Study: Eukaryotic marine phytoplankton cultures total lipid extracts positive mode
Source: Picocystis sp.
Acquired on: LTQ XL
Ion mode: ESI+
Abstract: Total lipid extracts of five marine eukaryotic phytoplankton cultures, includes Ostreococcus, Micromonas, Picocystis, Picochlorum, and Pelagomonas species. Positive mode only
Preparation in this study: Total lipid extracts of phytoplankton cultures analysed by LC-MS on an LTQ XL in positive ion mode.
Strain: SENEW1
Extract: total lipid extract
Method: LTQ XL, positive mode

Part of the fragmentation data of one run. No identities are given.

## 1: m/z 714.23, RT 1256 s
strong (>30%): 582.2546 583.2028 628.2266 629.2136
medium (5-30%): 581.2828 610.2253 640.2465 641.2175 642.2079 682.1747

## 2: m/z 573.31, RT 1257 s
strong (>30%): 291.2080 447.2582
medium (5-30%): 177.0462 235.0742 247.2624 255.0463 335.0644 359.2256 485.1526 529.3412

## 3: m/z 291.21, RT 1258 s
strong (>30%): 147.0601 247.1290
medium (5-30%): 163.1310 165.1124
weak (<5%): 84.9438 121.0031

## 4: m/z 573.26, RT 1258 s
strong (>30%): 291.1677 447.2091
medium (5-30%): 177.0410 235.0818 247.1693 317.1799 335.0967 359.1343 485.2658 529.1865

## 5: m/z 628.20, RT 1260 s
strong (>30%): 495.1312 524.2075 555.1682 567.1458 568.1883 596.1908
medium (5-30%): 496.1851 523.1815 554.2687 601.2195

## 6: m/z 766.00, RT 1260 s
strong (>30%): 489.2994 519.2283
medium (5-30%): 335.3354 576.4472 585.3078 625.5629 747.2208 748.1970
weak (<5%): 586.4451 624.4963

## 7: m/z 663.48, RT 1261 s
strong (>30%): 551.2457 607.2586
medium (5-30%): 608.3290
weak (<5%): 495.1691 552.3260 591.2591

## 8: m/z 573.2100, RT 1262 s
strong (>30%): 291.1571 447.1877
medium (5-30%): 177.0930 235.0670 247.1512 255.0423 335.1954 359.2010 485.2927 529.2712

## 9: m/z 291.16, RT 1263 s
strong (>30%): 247.1204
medium (5-30%): 85.0570 118.8822 147.0062 164.9708
weak (<5%): 135.1118 163.0588

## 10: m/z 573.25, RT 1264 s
strong (>30%): 291.2003 447.1986
medium (5-30%): 177.0508 235.1196 247.2052 255.1337 335.1472 359.1129 485.2199 529.2741

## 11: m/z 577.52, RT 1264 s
strong (>30%): 559.2031
medium (5-30%): 239.2414 247.1783 265.1887 277.2142 560.3216
weak (<5%): 321.1636 447.2208 503.4946 561.3920

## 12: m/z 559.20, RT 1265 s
strong (>30%): 277.2099 447.2437
medium (5-30%): 221.1224 233.1929 235.1394 255.1223 321.2015 359.2189 471.3311 515.2402

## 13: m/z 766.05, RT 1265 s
strong (>30%): 489.2288 519.2484
medium (5-30%): 575.4550 576.4902 577.5695 585.4407 623.4402 746.4711 747.1163 748.1149

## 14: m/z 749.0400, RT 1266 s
strong (>30%): 576.4928 577.5872 607.2554 688.9830 689.8543 730.3854
medium (5-30%): 575.5905 608.5624 736.4337 738.4029

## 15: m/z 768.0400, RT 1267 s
strong (>30%): 489.2333 519.2427 578.5584
medium (5-30%): 490.2506 520.2493 577.4647 748.6060 749.8834

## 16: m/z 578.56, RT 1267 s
strong (>30%): 265.3325
medium (5-30%): 181.0341 191.0621 205.1160 208.9868 239.1611 240.2142 266.1837 504.4684 522.5588

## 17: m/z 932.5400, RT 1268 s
strong (>30%): 654.1851 655.2349
medium (5-30%): 595.2620 596.3311
weak (<5%): 652.3046

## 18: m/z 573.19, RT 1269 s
strong (>30%): 291.1666 447.2106
medium (5-30%): 177.0745 235.0707 247.1733 255.1330 335.1752 359.1917 485.2761 529.2087

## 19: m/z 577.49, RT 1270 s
strong (>30%): 265.1688 559.2600
medium (5-30%): 239.1689 247.1771 277.2088 321.3217 447.2127 560.1942
weak (<5%): 266.3249 561.1884

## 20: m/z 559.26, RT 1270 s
strong (>30%): 277.2321 447.1851
medium (5-30%): 177.1013 233.1490 235.0510 255.1443 321.2604 323.1049 359.1404 471.3171

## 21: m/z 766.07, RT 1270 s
strong (>30%): 489.2094 519.3069 575.4996 577.5483 747.0935
medium (5-30%): 576.4247 585.4241 746.0787 748.4286 749.3305

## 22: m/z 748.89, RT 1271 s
strong (>30%): 575.3921
medium (5-30%): 553.5626 576.4985 577.6078 688.7374 689.3682 690.3983 729.2679 730.2058 731.4426

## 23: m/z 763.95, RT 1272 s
strong (>30%): 335.3140 583.3874
medium (5-30%): 336.3181 337.2716 565.4481 584.4627 621.6413 727.2741 745.1828 746.0766

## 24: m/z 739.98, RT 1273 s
strong (>30%): 346.2640 500.2029 597.4865 598.5027 599.6136 640.4813
medium (5-30%): 482.3739 658.7029 680.0937 738.4470

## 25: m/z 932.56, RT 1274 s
strong (>30%): 654.2826 655.2875
medium (5-30%): 595.3223 596.2961

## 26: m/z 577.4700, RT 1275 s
strong (>30%): 265.1901 559.2297 560.2375
medium (5-30%): 239.0566 266.2964 277.1769
weak (<5%): 247.2015 321.3002 447.1292 561.1849

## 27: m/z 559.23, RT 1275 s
strong (>30%): 277.2067 447.1426
medium (5-30%): 177.1042 233.1997 235.0488 255.0289 321.1588 359.1580 471.1457 515.2033

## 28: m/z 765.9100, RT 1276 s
strong (>30%): 575.4268 747.0446
medium (5-30%): 489.2083 519.3730 576.4481 746.1816
weak (<5%): 417.2119 729.1735

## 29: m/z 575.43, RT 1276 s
strong (>30%): 239.1704 263.1962 313.3655 319.2207 501.5092
medium (5-30%): 174.9525 179.1349 221.1604 265.2271 320.1350

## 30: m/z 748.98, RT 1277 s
strong (>30%): 575.4665 576.4531
medium (5-30%): 337.2480 552.8069 577.4996 729.2209 730.1964
weak (<5%): 553.6135 689.4608 732.5574

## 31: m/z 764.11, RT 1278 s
strong (>30%): 335.2440 574.4871 575.5323 584.4877 746.0746 747.1807
medium (5-30%): 583.3442 727.4423 728.4864 745.0606

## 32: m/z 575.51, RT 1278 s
strong (>30%): 559.2506
medium (5-30%): 175.2005 239.2097 245.3064 263.1307 277.2622 319.2864 447.1132 501.5040
weak (<5%): 177.1654

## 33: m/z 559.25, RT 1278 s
strong (>30%): 277.2153 447.1207
medium (5-30%): 165.1448 176.9218 209.0422 235.1017 255.0119 321.1535 471.1135 515.2108

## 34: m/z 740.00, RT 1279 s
strong (>30%): 482.2190 500.3326 597.4293 599.5121 640.5351 720.9064
medium (5-30%): 346.2612 426.1670 598.4252 641.5512

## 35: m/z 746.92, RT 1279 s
strong (>30%): 551.4473 552.4410 573.4074 575.4952
medium (5-30%): 489.2779 553.5969 574.4719 591.5760 667.9472 727.3629

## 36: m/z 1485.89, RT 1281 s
strong (>30%): 551.5600 563.7244 577.4965 738.4559 761.5600 1053.5985 1344.6372 1376.8451 1451.4896 1467.0074

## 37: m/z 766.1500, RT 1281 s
strong (>30%): 575.5021 576.4759 747.0563 748.0605
medium (5-30%): 489.1983 519.3126 746.2375
weak (<5%): 417.1340 730.2515

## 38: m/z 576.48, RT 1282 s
strong (>30%): 163.1255 239.1191 263.1249 266.3092 313.3314 319.3759 501.4888 502.5173
medium (5-30%): 246.3026 320.3784

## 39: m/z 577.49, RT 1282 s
strong (>30%): 559.2047
medium (5-30%): 239.0893 247.2226 265.1425 320.3488 560.2458
weak (<5%): 264.1582 277.1898 321.2389 502.3841

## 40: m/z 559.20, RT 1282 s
strong (>30%): 277.1798 447.2363
medium (5-30%): 177.0328 233.0913 235.1162 255.1061 321.3113 359.2239 471.1701 515.1739

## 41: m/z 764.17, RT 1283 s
strong (>30%): 575.4266 747.1497
medium (5-30%): 335.2056 573.5559 574.5980 583.3435 729.2604 745.0016 746.1949
weak (<5%): 417.4113

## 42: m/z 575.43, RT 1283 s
strong (>30%): 263.2130 318.2112 319.2382 462.1254 500.5007
medium (5-30%): 191.2302 238.8177 257.1596 264.2620 317.2166

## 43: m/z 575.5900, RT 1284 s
strong (>30%): 263.1410 319.2721 559.2840
medium (5-30%): 175.1611 189.1531 239.1794 245.2815 249.0979 447.2468 501.4532

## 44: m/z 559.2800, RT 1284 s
strong (>30%): 277.1784 447.3231
medium (5-30%): 235.2047 279.1857 303.2514 320.9025 358.9696 403.3599 471.2729 515.2144

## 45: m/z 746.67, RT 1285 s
strong (>30%): 551.4302 573.4161
medium (5-30%): 337.3636 489.3052 552.4462 574.4236 575.3768 727.2238 728.2773
weak (<5%): 667.9409

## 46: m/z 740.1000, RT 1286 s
strong (>30%): 346.2926 482.2162 500.3256 550.4109 551.4105 597.4083 599.4653 640.4877 658.6769 721.4675

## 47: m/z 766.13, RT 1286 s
strong (>30%): 575.4649 576.4760 747.0043
medium (5-30%): 489.2703 519.2947 746.2877 748.1033
weak (<5%): 417.1508 729.2019 745.6851

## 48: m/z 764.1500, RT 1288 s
strong (>30%): 573.4050 574.4479 575.4886 745.0430 746.0164
medium (5-30%): 744.2159 747.0705
weak (<5%): 583.3690 584.5317 728.1180

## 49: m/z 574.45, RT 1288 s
strong (>30%): 161.1897 174.9328 245.2583 263.1688 317.1795 318.0677 319.2719 320.1714 499.3860 500.3209

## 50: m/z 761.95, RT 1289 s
strong (>30%): 571.5015 573.5914 743.0796
medium (5-30%): 572.4178 705.6428 717.2686 728.4678 730.5602 744.1471 745.1871

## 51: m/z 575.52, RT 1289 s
strong (>30%): 263.1672 319.3270 559.2438
medium (5-30%): 160.9851 163.1569 175.0732 239.0828 245.2058 264.2888 501.5020

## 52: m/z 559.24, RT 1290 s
strong (>30%): 259.3004 277.1890 447.2314 471.2698
medium (5-30%): 235.0858 321.1026 359.0638 403.1390 427.2428 515.2070

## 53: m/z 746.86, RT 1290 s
strong (>30%): 573.4257 574.4241
medium (5-30%): 551.5037 552.4982 575.4406 727.2181 728.2119
weak (<5%): 337.3051 668.0754

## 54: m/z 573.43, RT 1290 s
strong (>30%): 311.2186 317.1688 499.4586
medium (5-30%): 260.9536 313.3675 318.2567 319.2285 481.5346 500.3433 517.4371

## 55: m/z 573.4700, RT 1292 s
strong (>30%): 263.2335 317.2809 319.2353 499.4086
medium (5-30%): 161.0052 175.1157 245.1729 481.3941 500.4319 555.2021

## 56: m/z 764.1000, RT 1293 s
strong (>30%): 573.4225 574.4171 745.0980 746.0710
medium (5-30%): 727.2154 744.2661
weak (<5%): 583.4438 728.2521

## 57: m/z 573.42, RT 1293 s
strong (>30%): 245.1571 263.2450 313.3759 317.1904 318.3094 319.2925 499.4886 500.4072 517.3560
medium (5-30%): 261.1149

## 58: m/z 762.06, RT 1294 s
strong (>30%): 573.5352 743.0214 745.2335
medium (5-30%): 571.4227 572.6442 744.5441
weak (<5%): 583.3062 727.2427

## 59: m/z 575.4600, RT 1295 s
strong (>30%): 239.1432 245.1382 263.1008 319.2617 500.5567 501.4246 559.2414
medium (5-30%): 175.0362 264.2309 317.2482

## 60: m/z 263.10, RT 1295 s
strong (>30%): 95.0729 107.0302 109.1284 110.9788 119.0635 149.1190 161.0766 163.0895
medium (5-30%): 79.0391 83.0300

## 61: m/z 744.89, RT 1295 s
strong (>30%): 571.3679 573.4557
medium (5-30%): 549.4763 550.8545 551.5909 572.4064 667.2582 668.2861 725.1689 727.4045

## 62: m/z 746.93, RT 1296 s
strong (>30%): 573.4132 574.4556
medium (5-30%): 551.4619 575.4887 727.1572 728.3023
weak (<5%): 337.3592

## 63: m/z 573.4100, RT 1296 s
strong (>30%): 311.3551 317.2248
medium (5-30%): 186.9365 237.0879 261.2676 313.3746 319.2589 337.2591 499.4388 500.5418

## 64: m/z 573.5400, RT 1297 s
strong (>30%): 263.2427 317.2357 319.1921 499.3903 500.4791
medium (5-30%): 172.9753 175.0560 245.1627 261.2269 517.5751

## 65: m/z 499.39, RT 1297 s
strong (>30%): 331.2318 454.3364 481.3997 482.5164
medium (5-30%): 187.2145 197.2326 285.2610 457.5367 471.3813 480.3882

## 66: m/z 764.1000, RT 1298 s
strong (>30%): 573.4207 574.4597 744.4560 745.1467 746.1119
medium (5-30%): 727.2546
weak (<5%): 415.1130 728.2554

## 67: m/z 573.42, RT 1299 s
strong (>30%): 173.1017 245.1975 261.0906 263.1478 311.1686 313.3628 317.1458 319.3004 499.4770 500.4429

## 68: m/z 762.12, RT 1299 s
strong (>30%): 571.4592 572.3922 573.5098 743.1676 744.1395 745.1501
medium (5-30%): 415.1833 727.2269 742.0964

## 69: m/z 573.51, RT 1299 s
strong (>30%): 243.1214 261.1667 263.0380 313.2844 317.2762 318.2340 319.1885 498.5943 499.5010 516.3136

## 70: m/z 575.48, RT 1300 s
strong (>30%): 263.1197 319.2384 500.3441 559.2214
medium (5-30%): 175.1041 239.1829 318.2302 320.3235 482.3711 501.5058

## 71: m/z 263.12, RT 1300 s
strong (>30%): 80.9958 95.0170 120.9235 123.1260 135.1006 137.0804 245.2176
medium (5-30%): 109.0342 149.0026 191.2017

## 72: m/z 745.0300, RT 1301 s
strong (>30%): 571.3896 573.4055
medium (5-30%): 549.4785 551.5046 572.4347 666.8321 667.4391 726.3186 727.2474
weak (<5%): 489.2865

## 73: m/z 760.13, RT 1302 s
strong (>30%): 519.3901 571.4269 574.5507 617.4807 618.4077 621.7208 713.3675 740.2985 742.8083 758.3583

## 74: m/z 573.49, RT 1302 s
strong (>30%): 261.2369 263.2158 317.2702 319.2290 499.4651
medium (5-30%): 173.1141 175.1379 318.2765 481.5103 500.4586

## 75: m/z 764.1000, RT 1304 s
strong (>30%): 573.4644 574.4853 745.0458 746.1072
medium (5-30%): 727.2514 743.9771
weak (<5%): 415.1129

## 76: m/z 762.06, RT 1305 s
strong (>30%): 571.3918 572.4076 742.4481 743.1381 744.1520
medium (5-30%): 415.0428 573.4937
weak (<5%): 725.2261 726.2841

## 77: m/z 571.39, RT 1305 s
strong (>30%): 497.5060 498.4661
medium (5-30%): 187.1320 261.1127 312.3508 315.3316 318.3103 480.4677 515.3313 516.4399

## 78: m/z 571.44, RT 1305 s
strong (>30%): 172.9958 261.2541 317.2315 497.4097
medium (5-30%): 159.0064 175.1668 186.9967 479.5121 498.5823 515.3019

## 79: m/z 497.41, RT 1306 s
strong (>30%): 173.1089 343.3978 469.5602 479.2805
medium (5-30%): 315.2676 329.1851 371.4266 401.2489 451.2694 480.3455

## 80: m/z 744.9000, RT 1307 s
strong (>30%): 571.3649 572.3966 573.3987
medium (5-30%): 311.3839 335.2282 667.2773 725.2307 726.3051
weak (<5%): 415.1957 551.4966

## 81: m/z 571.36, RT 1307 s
strong (>30%): 497.4257 498.4821 515.3831
medium (5-30%): 313.1757 315.1335 316.1899 317.3813 479.5162 511.4522 516.3995

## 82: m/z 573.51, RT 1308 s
strong (>30%): 161.0597 239.0179 261.0412 263.2431 317.2562 319.2416 498.4534 499.4648
medium (5-30%): 243.0325 318.2431

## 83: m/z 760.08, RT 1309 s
strong (>30%): 571.3616
medium (5-30%): 742.6533 743.2938
weak (<5%): 741.2663

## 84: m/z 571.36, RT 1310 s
strong (>30%): 311.2933 317.1728 497.3913 515.4576
medium (5-30%): 173.0182 261.2808 281.0788 315.1136 479.4230 511.4391

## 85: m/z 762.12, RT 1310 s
strong (>30%): 571.4343 572.4101 743.1524 744.0732
medium (5-30%): 573.4086 742.4115
weak (<5%): 414.9995 725.1931 726.1248 745.1203

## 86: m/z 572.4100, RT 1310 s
strong (>30%): 311.3002 317.2873 497.4352 498.4579
medium (5-30%): 261.1940 315.3431 318.2706 480.4332 515.4396 516.4202

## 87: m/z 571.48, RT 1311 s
strong (>30%): 261.1670 317.2670 497.4349 498.5522
medium (5-30%): 159.0628 173.0981 299.3206 311.3182 479.4425 515.3705

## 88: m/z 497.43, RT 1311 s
strong (>30%): 343.3241 479.3534
medium (5-30%): 187.1232 283.2063 299.2412 315.1409 327.0751 329.2471 331.3717 480.2841

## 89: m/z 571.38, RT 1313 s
strong (>30%): 315.2570 497.4696 515.5186
medium (5-30%): 261.1808 296.9565 311.2804 317.2586 479.3299 511.3539 514.8937

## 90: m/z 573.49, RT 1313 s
strong (>30%): 173.1500 261.2344 263.1733 317.2348 318.2222 319.2620 498.5112 499.4888 500.3541
medium (5-30%): 239.1309

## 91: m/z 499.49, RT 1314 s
strong (>30%): 299.3118 418.3759 481.3774
medium (5-30%): 187.1479 289.2603 344.2080 356.3301 358.6855 470.4013 482.3454

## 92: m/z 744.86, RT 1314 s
strong (>30%): 571.4769 572.4405
medium (5-30%): 335.2273 573.4171 725.2219 726.2673
weak (<5%): 311.2617 415.1623 667.1805

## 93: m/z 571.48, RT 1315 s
strong (>30%): 497.3799 515.4194
medium (5-30%): 311.2213 313.3202 315.2422 317.2134 479.3911 498.4617 511.3981 516.4539

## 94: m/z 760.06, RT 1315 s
strong (>30%): 571.3916 743.0300
medium (5-30%): 570.5455 742.2164
weak (<5%): 741.4553

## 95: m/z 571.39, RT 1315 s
strong (>30%): 311.1968 479.4093 497.3911 515.4828
medium (5-30%): 187.1143 261.1102 299.2142 315.1969 317.2573 511.4097

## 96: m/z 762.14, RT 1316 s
strong (>30%): 571.4127 572.4185 743.0849 744.0726
medium (5-30%): 725.1304 742.2906
weak (<5%): 415.1492

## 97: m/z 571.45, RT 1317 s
strong (>30%): 173.1193 261.2701 317.2970 497.3749 498.4391
medium (5-30%): 187.0720 299.2056 311.1990 479.3381 515.5371

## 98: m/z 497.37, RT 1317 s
strong (>30%): 479.3813
medium (5-30%): 161.0887 170.9763 173.1475 181.1756 329.0657 369.4501 399.3285 469.6704 480.5534

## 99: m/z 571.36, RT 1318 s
strong (>30%): 315.1526 497.3687 515.4691
medium (5-30%): 161.1350 261.2537 311.3483 313.3836 317.1005 479.4384 511.5870

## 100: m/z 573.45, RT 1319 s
strong (>30%): 172.9436 175.1768 261.2171 263.2026 317.2001 318.2526 319.2280 498.5208 499.4365
medium (5-30%): 239.1329

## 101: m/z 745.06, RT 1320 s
strong (>30%): 571.4075 572.4327
medium (5-30%): 335.1828 573.4656 667.1828 725.2095 726.2596
weak (<5%): 311.2978 489.2096 551.3317

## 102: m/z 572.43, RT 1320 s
strong (>30%): 315.2523 317.2152 497.4136 498.4877 515.4389 516.4951
medium (5-30%): 237.1704 311.2618 313.2458 479.3814

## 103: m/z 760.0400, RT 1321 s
strong (>30%): 571.3598 743.2162
medium (5-30%): 741.2990 742.4548
weak (<5%): 415.0366 569.3745 725.2961 740.6262

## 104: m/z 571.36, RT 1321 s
strong (>30%): 261.0034 311.3760 317.1417 497.4459 515.4944
medium (5-30%): 219.2705 299.0368 479.3890 496.5051 511.3062

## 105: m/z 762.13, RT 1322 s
strong (>30%): 571.4318 572.4485 743.0953 744.0930
medium (5-30%): 742.4517
weak (<5%): 415.0776 725.2965 726.3055 741.7425

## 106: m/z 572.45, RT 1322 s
strong (>30%): 317.0850 497.5259 498.4490 515.4245 516.4366
medium (5-30%): 171.0901 173.1684 261.1757 311.3190 318.2098

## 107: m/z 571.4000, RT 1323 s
strong (>30%): 173.0327 261.1216 317.2277 497.3870 498.4914
medium (5-30%): 175.0736 187.1437 311.2218 479.4669 515.4568

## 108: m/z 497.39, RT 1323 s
strong (>30%): 159.1382 469.7293 479.4522
medium (5-30%): 218.8943 297.2799 341.3857 343.3097 377.1183 379.1855 481.0408

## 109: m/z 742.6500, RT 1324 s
strong (>30%): 571.5092
medium (5-30%): 489.3643 549.4962 552.3893 569.3566 600.5576 723.3452 725.3561
weak (<5%): 579.4292 589.6237

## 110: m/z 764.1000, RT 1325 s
strong (>30%): 573.4257 745.1523
medium (5-30%): 335.3590 574.5112 583.3795 727.1785 744.1972
weak (<5%): 584.3848 591.3693

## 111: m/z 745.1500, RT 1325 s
strong (>30%): 573.5561
medium (5-30%): 572.8826 727.2013
weak (<5%): 316.9918 571.2808

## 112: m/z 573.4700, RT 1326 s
strong (>30%): 263.1828 317.1991 318.2900 319.2880 498.4263 499.4478
medium (5-30%): 173.0892 187.1114 239.2319 261.1667

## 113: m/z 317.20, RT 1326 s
strong (>30%): 132.9945 147.1810 158.9989 160.0507 173.0946 174.0293 215.0032 239.1039 281.3135 299.2990

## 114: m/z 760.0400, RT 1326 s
strong (>30%): 570.6401 571.4336 743.0598
medium (5-30%): 569.4349 740.9457 742.0350
weak (<5%): 415.2097 617.5441 724.0935 725.5648

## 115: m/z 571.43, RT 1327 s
strong (>30%): 497.3681
medium (5-30%): 158.9973 173.0360 187.0966 261.1682 299.3191 311.2195 317.2974 479.3817 515.5231

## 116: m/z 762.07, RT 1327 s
strong (>30%): 571.3915 572.4130 743.1071 744.0556
medium (5-30%): 742.2866
weak (<5%): 726.2005

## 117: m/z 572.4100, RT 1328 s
strong (>30%): 317.2908 497.4504 498.4000
medium (5-30%): 299.2642 312.3227 315.3744 318.3636 479.4734 515.4799 516.4989

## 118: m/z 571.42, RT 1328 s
strong (>30%): 172.9389 261.1840 317.1846 497.4104
medium (5-30%): 187.0978 243.1089 311.2334 479.3824 498.3489 515.5032
